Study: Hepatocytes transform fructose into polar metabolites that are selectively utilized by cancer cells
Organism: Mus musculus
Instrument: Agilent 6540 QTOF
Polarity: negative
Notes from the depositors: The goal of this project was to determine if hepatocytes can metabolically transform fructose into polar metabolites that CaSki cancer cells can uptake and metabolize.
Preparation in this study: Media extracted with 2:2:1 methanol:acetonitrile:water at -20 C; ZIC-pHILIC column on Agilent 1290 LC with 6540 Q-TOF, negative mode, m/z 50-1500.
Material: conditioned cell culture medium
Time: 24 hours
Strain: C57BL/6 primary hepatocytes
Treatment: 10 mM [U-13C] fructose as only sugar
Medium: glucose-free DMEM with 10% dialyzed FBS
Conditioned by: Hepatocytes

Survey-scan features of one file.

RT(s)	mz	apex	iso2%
364	252.945	1.1e4	-
364	286.915	5.6e3	-
364	254.943	4.5e3	-
364	176.963	2.2e3	-
365	208.938	4.2e4	-
365	92.930	2.0e4	-
365	210.935	1.7e4	-
365	70.946	9.9e3	-
365	129.001	8.9e3	87
365	72.944	7.2e3	-
365	312.913	7.1e3	51
365	209.938	5.4e3	-
365	132.953	5.2e3	-
365	96.924	2.9e3	-
365	248.059	2.9e3	-
365	225.032	2.2e3	-
366	108.903	2.5e4	-
366	94.926	1.4e4	-
366	134.890	6.6e3	-
366	246.064	6.1e3	-
366	198.957	3.0e3	-
367	417.186	2.7e3	-
367	234.934	2.3e3	-
367	132.992	2.2e3	-
368	329.157	1.3e4	-
368	184.835	3.3e3	-
368	217.036	3.1e3	-
368	311.915	2.2e3	-
369	110.900	1.8e4	-
369	331.154	5.0e3	-
369	217.035	3.3e3	-
369	393.282	2.5e3	-
371	330.161	3.1e3	-
372	417.184	2.8e3	-
373	136.865	4.2e3	-
374	215.036	8.5e3	-
374	162.079	2.9e3	-
374	352.014	2.8e3	-
375	735.590	2.6e3	-
375	100.982	2.3e3	-
376	136.888	2.7e3	-
376	99.971	2.3e3	-
377	116.073	6.0e4	-
377	152.050	2.3e4	37
380	192.056	4.8e3	-
380	190.050	3.0e3	-
381	52.980	4.0e4	-
381	189.045	4.1e3	-
381	234.931	2.2e3	-
382	96.971	3.4e5	37
382	112.898	4.5e3	-
382	244.100	4.1e3	-
383	54.977	1.7e4	-
383	273.098	2.2e3	-
384	187.042	5.6e3	-
385	685.208	1.9e4	17
386	187.099	7.5e3	-
386	246.062	6.6e3	-
387	139.045	1.2e4	-
387	135.031	7.4e3	-
387	132.044	3.0e3	-
387	225.049	2.5e3	-
388	226.063	2.7e3	-
388	324.033	2.2e3	-
389	131.048	2.9e4	-
389	167.026	2.6e4	-
389	289.054	1.0e4	-
389	169.023	9.7e3	-
389	325.030	6.4e3	44
389	88.041	3.4e3	-
389	288.058	3.1e3	-
389	155.049	2.9e3	-
390	173.059	1.9e5	2
390	209.036	7.7e4	32
390	197.043	3.9e3	-
390	191.026	3.3e3	-
390	194.037	2.3e3	-
391	134.867	1.1e4	-
391	136.865	4.3e3	-
392	74.963	2.4e3	-
393	136.924	3.7e3	-
393	169.836	3.3e3	-
397	118.959	4.0e3	-
397	198.909	3.5e3	-
398	116.961	3.9e4	-
398	160.953	2.2e4	10
398	182.934	3.6e3	-
399	182.990	2.2e3	-
400	144.980	5.5e3	-
400	72.970	2.5e3	-
403	348.872	6.3e3	-
404	125.901	3.7e3	-
405	346.875	8.3e3	-
406	573.121	6.1e3	-
408	123.903	4.8e3	-
410	100.005	1.1e4	-
413	286.090	5.8e3	-
417	194.992	3.1e3	-
418	285.043	5.9e3	-
420	355.185	3.8e3	-
421	221.056	1.1e6	-
421	223.053	3.6e5	2
421	173.999	8.2e3	-
421	207.061	5.3e3	-
421	316.080	2.2e3	-
421	564.236	2.2e3	-
422	220.052	5.2e4	-
422	222.052	2.1e4	-
422	157.039	9.8e3	-
422	285.046	6.0e3	-
422	251.051	4.4e3	-
423	267.027	8.6e3	-
423	409.120	8.3e3	-
423	396.167	2.2e3	-
423	393.146	2.2e3	-
424	118.042	8.8e4	-
424	117.039	5.0e3	-
424	565.234	4.4e3	-
424	129.993	3.9e3	-
424	73.020	3.1e3	-
424	247.072	2.9e3	-
425	92.035	6.4e5	-
425	167.068	1.6e5	-
425	371.163	5.5e4	-
425	105.039	4.8e4	-
425	136.053	4.0e4	-
425	61.988	2.7e4	-
425	158.036	9.2e3	-
425	370.160	6.4e3	-
425	298.067	2.7e3	-
425	104.036	2.1e3	-
426	185.079	8.9e5	1
426	74.024	8.1e4	-
426	149.057	7.7e4	-
426	123.050	6.9e4	-
426	61.020	6.1e4	-
426	184.075	4.2e4	-
426	154.064	4.0e4	-
426	90.020	1.5e4	-
426	166.062	1.1e4	-
426	281.076	4.1e3	-
426	122.046	2.9e3	-
426	348.164	2.7e3	-
427	248.075	4.8e4	-
427	91.032	1.6e4	-
427	110.046	9.4e3	-
427	148.054	4.7e3	-
427	192.003	4.5e3	-
427	314.121	2.5e3	-
427	183.070	2.2e3	-
427	153.061	2.2e3	-
428	131.046	6.1e3	-
428	94.040	4.6e3	-
428	309.108	2.6e3	-
428	135.047	2.5e3	-
428	219.047	2.1e3	-
429	479.264	7.0e3	-
431	379.149	2.1e5	-
431	378.151	7.2e4	-
431	365.150	2.6e4	-
431	142.017	5.9e3	-
432	366.154	5.7e5	2
432	377.149	7.5e3	-
432	399.099	3.1e3	-
432	413.122	2.8e3	-
432	388.137	2.6e3	-
434	180.069	9.3e4	1
434	404.110	8.2e3	-
434	381.153	6.3e3	-
435	218.026	4.9e3	-
435	380.154	3.8e3	-
435	573.121	3.6e3	-
436	165.024	4.0e3	-
440	328.102	6.9e3	-
441	245.043	3.0e3	-
442	289.053	2.6e3	-
447	198.908	2.8e3	-
450	195.053	5.3e3	24
451	198.064	7.1e3	-
451	200.071	2.3e3	-
452	201.074	9.4e3	-
452	199.066	2.4e3	-
456	100.987	1.7e4	-
459	162.953	2.2e3	-
463	381.166	7.3e3	-
463	144.979	5.7e3	-
463	181.074	2.2e3	-
464	187.095	1.8e4	-
464	380.166	2.6e3	-
464	72.970	2.3e3	-
466	339.907	6.7e3	-
467	350.126	3.4e3	-
470	56.996	3.4e3	-
471	170.060	1.6e4	-
475	182.934	3.4e3	-
482	320.095	2.2e3	-
489	223.054	8.6e3	-
490	222.051	2.3e3	-
491	295.046	4.3e4	12
491	362.134	4.5e3	-
492	373.130	6.1e4	22
492	215.036	3.9e4	-
492	370.120	3.3e4	-
492	372.130	2.5e4	-
492	376.140	2.4e4	-
492	218.046	1.9e4	-
492	119.037	1.5e4	-
492	369.121	1.3e4	-
492	378.149	1.1e4	-
492	220.048	9.8e3	-
492	368.122	9.5e3	-
492	366.117	8.5e3	-
492	61.020	6.6e3	-
492	365.144	6.5e3	-
492	556.206	4.8e3	-
492	555.205	2.8e3	-
492	552.196	2.7e3	-
492	558.213	2.6e3	-
492	87.011	2.2e3	-
493	367.110	3.9e4	-
493	553.194	6.3e3	-
493	359.123	4.6e3	-
493	559.215	4.3e3	-
493	550.185	3.2e3	-
494	473.245	2.5e3	-
494	547.176	2.3e3	-
495	275.059	2.4e3	-
496	322.083	2.3e3	-
509	337.909	1.5e4	-
510	118.052	1.4e5	-
510	298.118	1.0e5	9
510	304.138	6.3e4	-
510	301.128	4.3e4	28
510	119.048	9.3e3	-
510	306.110	4.9e3	-
511	305.137	4.6e3	-
511	312.124	3.9e3	-
511	309.112	2.5e3	-
512	304.074	6.3e3	-
512	307.089	2.9e3	-
513	310.099	4.2e3	-
514	124.009	2.5e4	-
514	201.073	2.3e3	-
514	309.109	2.2e3	-
522	204.039	5.1e3	-
523	242.055	1.6e4	-
523	238.982	3.5e3	-
523	102.028	2.5e3	-
523	104.036	2.2e3	-
523	60.017	2.1e3	-
524	182.069	2.8e4	29
524	368.119	1.3e4	-
524	378.149	1.2e4	-
524	558.212	7.9e3	-
524	245.065	6.9e3	-
524	149.054	6.8e3	-
524	71.014	6.8e3	-
524	120.041	5.0e3	-
524	562.225	4.6e3	45
524	131.037	3.5e3	-
525	373.130	7.8e4	23
525	179.059	6.4e4	8
525	367.110	5.6e4	-
525	89.025	5.3e4	10
525	370.121	4.9e4	-
525	92.035	3.9e4	-
525	372.130	3.5e4	-
525	61.988	3.3e4	-
525	376.140	2.9e4	-
525	379.150	2.0e4	-
525	553.194	1.9e4	-
525	369.121	1.9e4	-
525	217.035	1.6e4	-
525	119.037	1.6e4	-
525	161.048	1.4e4	-
525	556.205	1.4e4	-
525	366.115	1.3e4	-
525	559.214	1.1e4	38
525	123.050	9.9e3	-
525	550.185	9.8e3	-
525	555.202	8.9e3	-
525	552.195	8.6e3	-
525	59.014	8.3e3	-
525	113.026	8.3e3	-
525	101.023	7.8e3	-
525	547.174	7.7e3	-
525	164.058	6.0e3	-
525	74.025	5.7e3	-
525	275.059	5.1e3	-
525	362.133	5.1e3	-
525	219.048	5.0e3	-
525	122.047	5.0e3	-
525	549.185	4.5e3	-
525	216.040	4.2e3	-
525	105.039	4.0e3	-
525	289.055	3.4e3	-
525	115.033	2.8e3	-
525	281.075	2.7e3	-
525	261.042	2.5e3	-
526	365.144	6.9e3	-
526	143.037	6.8e3	-
526	283.038	6.1e3	-
526	359.123	5.3e3	-
526	116.036	3.1e3	-
526	281.078	3.1e3	-
527	136.053	2.2e3	-
528	247.073	2.7e3	-
529	337.140	6.0e3	-
530	175.063	2.4e3	-
531	154.064	5.6e4	-
531	334.130	1.5e4	10
531	340.149	9.5e3	-
538	171.006	2.6e3	-
538	309.138	2.4e3	-
540	318.100	5.5e3	-
540	172.966	2.3e3	-
550	267.016	5.0e3	-
552	240.003	2.6e3	-
553	149.058	4.4e3	-
554	146.048	1.1e5	15
555	150.060	3.5e3	-
556	452.100	1.9e4	16
558	145.064	5.3e4	-
558	173.059	1.8e4	-
558	188.059	5.7e3	-
558	324.981	2.2e3	-
559	291.136	2.5e3	-
562	265.086	4.5e3	-
567	341.113	5.4e3	-
567	172.028	3.4e3	-
567	172.963	2.4e3	-
569	135.041	4.0e3	-
569	230.998	3.2e3	-
570	145.013	4.4e3	-
571	132.032	9.9e3	-
571	159.032	2.8e3	-
573	160.064	2.6e3	-
574	94.982	2.2e4	-
576	296.042	9.4e3	13
576	244.063	3.1e3	-
578	129.022	2.8e3	-
579	366.997	2.3e3	-
580	104.036	3.6e3	-
580	363.988	2.7e3	-
581	190.021	4.2e4	-
581	193.031	2.8e4	7
581	192.025	5.8e3	-
582	112.042	2.3e4	8
582	115.052	1.7e4	-
583	224.028	2.2e3	-
591	175.026	7.0e3	-
592	288.974	2.4e3	-
593	88.989	6.2e3	-
594	199.972	1.7e4	10
598	174.043	1.0e4	-
598	103.005	5.5e3	-
598	166.017	3.4e3	-
599	117.020	4.0e3	-
602	174.090	1.9e4	-
607	253.036	5.4e3	14
609	149.030	6.8e3	-
610	145.016	3.0e5	16
610	101.025	3.9e4	-
610	148.026	1.1e4	-
610	102.029	6.9e3	-
610	344.983	4.6e3	-
615	239.020	4.1e4	11
622	249.979	4.0e3	-
623	194.992	2.4e3	-
624	116.973	2.7e3	-
624	272.941	2.3e3	-
626	138.988	2.8e3	-
626	216.984	2.6e3	-
629	562.878	2.4e3	-
631	333.064	2.9e3	-
635	238.983	4.1e3	-
636	179.059	6.0e3	-
636	236.991	2.6e3	-
636	321.067	2.6e3	18
637	133.016	1.1e5	13
637	136.026	8.4e3	-
637	115.005	3.0e3	-
644	560.880	4.7e3	-
644	216.985	2.9e3	-
645	152.989	3.1e3	-
651	163.027	2.6e3	-
658	188.985	6.3e3	-
658	234.927	2.4e3	-
662	196.941	2.6e3	-
665	338.976	2.4e3	-
666	274.931	2.5e3	-
666	439.100	2.4e3	-
668	274.927	2.6e3	-
669	116.979	3.1e3	-
679	425.085	2.3e4	22
679	601.051	3.5e3	29
682	616.103	4.1e3	-
683	440.137	1.2e4	-
683	219.566	4.5e3	-
683	538.105	2.6e3	-
